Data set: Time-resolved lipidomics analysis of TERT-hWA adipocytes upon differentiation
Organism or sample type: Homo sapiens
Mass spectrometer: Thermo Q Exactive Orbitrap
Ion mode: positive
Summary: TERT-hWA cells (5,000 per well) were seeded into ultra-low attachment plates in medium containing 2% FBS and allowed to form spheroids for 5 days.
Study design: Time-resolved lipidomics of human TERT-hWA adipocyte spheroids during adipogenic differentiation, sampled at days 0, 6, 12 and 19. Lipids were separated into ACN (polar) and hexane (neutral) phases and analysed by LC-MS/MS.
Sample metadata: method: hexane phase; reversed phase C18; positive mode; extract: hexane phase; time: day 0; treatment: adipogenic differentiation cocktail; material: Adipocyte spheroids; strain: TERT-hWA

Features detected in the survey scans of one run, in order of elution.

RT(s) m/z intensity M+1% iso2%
596 536.5049 1.0e5 - -
596 295.1520 5.2e4 - -
596 392.3740 3.3e4 - -
596 1032.7741 3.2e4 - -
596 332.0060 3.0e4 - -
596 344.2070 2.9e4 - -
598 525.3012 1.4e5 41 -
598 349.0606 5.2e4 - -
598 555.3823 4.9e4 - -
598 260.1497 3.9e4 - -
598 322.2954 2.8e4 - -
601 517.4262 1.5e5 38 -
601 399.1786 4.5e4 - -
601 431.2386 4.2e4 - -
601 787.8423 3.0e4 - -
601 343.1731 3.0e4 - -
604 460.4732 4.7e4 - -
604 331.2234 4.5e4 - -
606 539.4082 1.9e5 37 -
606 317.1154 1.2e5 - -
606 580.4946 8.4e4 - -
606 360.3630 5.5e4 - -
606 391.1078 4.9e4 - -
606 460.3064 2.8e4 - -
606 365.3459 2.8e4 - -
609 647.4237 9.8e4 - -
609 692.4815 9.4e4 - -
609 664.4503 6.2e4 - -
609 334.1864 4.8e4 - -
609 563.4872 4.6e4 - -
609 516.4272 4.5e4 - -
609 742.7628 3.7e4 - -
609 309.2836 3.4e4 - -
612 998.2901 1.8e5 80 80
612 615.4293 8.2e4 - -
612 820.7793 4.4e4 - -
614 316.1757 4.0e4 - -
614 974.8151 3.7e4 - -
614 399.2506 3.7e4 - -
614 290.1603 3.6e4 - -
614 489.8769 3.4e4 - -
614 277.1425 2.8e4 - -
617 569.4003 6.2e4 - -
617 340.9306 3.7e4 - -
617 635.8797 3.4e4 - -
617 260.1941 3.3e4 - -
617 439.8724 3.2e4 - -
617 844.7943 3.0e4 - -
620 554.5630 1.9e5 39 -
620 836.5834 1.5e5 69 -
620 348.9906 6.2e4 - -
620 267.1585 5.0e4 - -
620 740.7662 4.2e4 - -
620 336.2022 3.9e4 - -
620 406.2445 3.8e4 - -
622 311.1470 7.2e4 - -
622 385.2355 5.2e4 - -
622 337.2352 4.0e4 - -
622 278.2694 3.5e4 - -
625 672.5001 1.2e5 - -
625 269.1364 8.1e4 - -
625 350.9876 5.5e4 - -
625 293.1732 5.5e4 - -
625 295.1156 5.3e4 - -
625 268.1548 4.5e4 - -
625 323.1470 4.5e4 - -
625 514.8763 4.4e4 - -
625 762.6255 4.3e4 - -
625 414.3134 4.0e4 - -
625 257.1366 4.0e4 - -
625 360.2378 3.5e4 - -
625 336.2384 3.3e4 - -
628 736.6095 1.7e5 51 -
628 263.0818 8.3e4 - -
628 271.1156 7.6e4 - -
628 694.8333 6.7e4 - -
628 313.1623 6.6e4 - -
628 428.1995 5.8e4 - -
628 339.1420 5.0e4 - -
628 297.1314 4.5e4 - -
628 548.5060 4.3e4 - -
628 420.2604 3.6e4 - -
630 635.4447 1.7e5 44 -
630 714.5833 1.5e5 52 -
630 686.5519 1.4e5 - -
630 392.3068 1.4e5 - -
630 700.5673 1.3e5 - -
630 589.3890 9.2e4 - -
630 332.2069 6.2e4 - -
630 341.1577 5.5e4 - -
630 385.1843 4.4e4 - -
630 343.1733 4.2e4 - -
630 283.1156 3.8e4 - -
630 325.1996 3.5e4 - -
630 338.3421 3.3e4 - -
633 490.4266 1.7e5 39 -
633 520.4737 1.5e5 - -
633 518.4577 8.9e4 - -
633 329.1576 6.4e4 - -
633 288.2173 6.1e4 - -
633 651.8677 5.9e4 - -
633 562.5412 5.6e4 - -
633 285.1312 5.5e4 - -
633 546.3438 4.6e4 - -
633 452.3376 4.5e4 - -
633 283.1524 4.4e4 - -
633 384.3476 4.3e4 - -
633 954.7569 4.0e4 - -
633 479.3943 3.9e4 - -
633 390.2493 3.6e4 - -
633 255.1211 3.3e4 - -
633 366.2645 3.3e4 - -
633 348.2383 3.2e4 - -
633 392.2659 3.1e4 - -
633 309.1678 3.0e4 - -
633 392.3739 2.9e4 - -
636 834.2211 9.8e4 - -
636 891.3327 9.1e4 - -
636 835.2215 9.1e4 76 -
636 813.5073 8.7e4 51 -
636 299.1471 6.1e4 - -
636 964.7863 5.2e4 - -
636 350.2178 4.6e4 - -
636 360.3112 4.1e4 - -
636 352.2482 3.5e4 - -
638 562.4840 1.5e5 49 -
638 590.5153 9.9e4 - -
638 541.3682 9.9e4 - -
638 429.2616 6.4e4 - -
638 309.2041 6.2e4 - -
638 545.4589 4.8e4 - -
638 309.1313 4.2e4 - -
638 560.4236 3.4e4 - -
641 567.4394 8.7e4 - -
641 359.2411 7.0e4 - -
641 267.1207 6.7e4 - -
641 325.1628 4.9e4 - -
641 319.2245 3.9e4 - -
644 748.4560 1.2e5 61 -
644 708.8208 6.4e4 - -
644 310.2230 4.1e4 - -
644 376.2335 4.1e4 - -
644 283.2260 3.9e4 - -
646 731.4290 1.1e5 - -
646 1077.7194 9.7e4 - -
646 997.5711 9.3e4 - -
646 443.3348 5.4e4 - -
649 824.5221 1.8e5 - -
649 749.5388 1.3e5 - -
649 707.4925 1.0e5 - -
649 1070.7562 8.3e4 - -
649 541.4507 6.7e4 - -
649 763.5548 6.2e4 - -
649 476.9056 4.2e4 - -
652 793.5397 1.7e5 - -
652 743.3932 1.6e5 - -
652 708.5946 1.4e5 - -
652 736.5104 1.0e5 - -
652 264.9287 9.7e4 - -
652 579.3804 9.6e4 - -
652 468.8155 8.8e4 - -
652 670.4104 8.8e4 - -
652 819.5309 8.6e4 - -
652 964.5891 8.0e4 - -
652 810.5688 7.6e4 - -
652 377.3266 6.8e4 - -
652 268.1757 5.4e4 - -
652 286.2016 5.3e4 - -
654 393.2886 9.8e4 - -
654 685.3870 9.5e4 - -
654 578.3738 7.5e4 - -
654 557.4463 6.0e4 - -
654 327.3818 4.9e4 - -
657 571.4616 6.7e4 - -
657 489.3952 5.9e4 - -
657 495.8344 4.5e4 - -
660 849.6030 1.4e5 68 -
660 963.5884 9.6e4 - -
660 668.6199 5.4e4 - -
663 566.4792 9.0e4 - -
663 303.2897 4.5e4 - -
663 326.2541 4.3e4 - -
663 332.9994 3.7e4 - -
663 271.2269 3.3e4 - -
663 703.8664 3.1e4 - -
665 808.5509 1.2e5 - -
665 708.8195 6.1e4 - -
665 766.7795 3.9e4 - -
671 1072.3096 1.2e5 97 108
671 416.8130 4.0e4 - -
671 399.2503 3.8e4 - -
673 550.2184 2.0e5 46 -
673 518.5153 8.0e4 - -
673 576.5570 5.5e4 - -
673 378.3582 5.5e4 - -
673 762.8203 5.5e4 - -
673 383.1686 3.8e4 - -
673 367.1733 3.6e4 - -
673 258.2067 3.6e4 - -
673 480.1581 3.2e4 - -
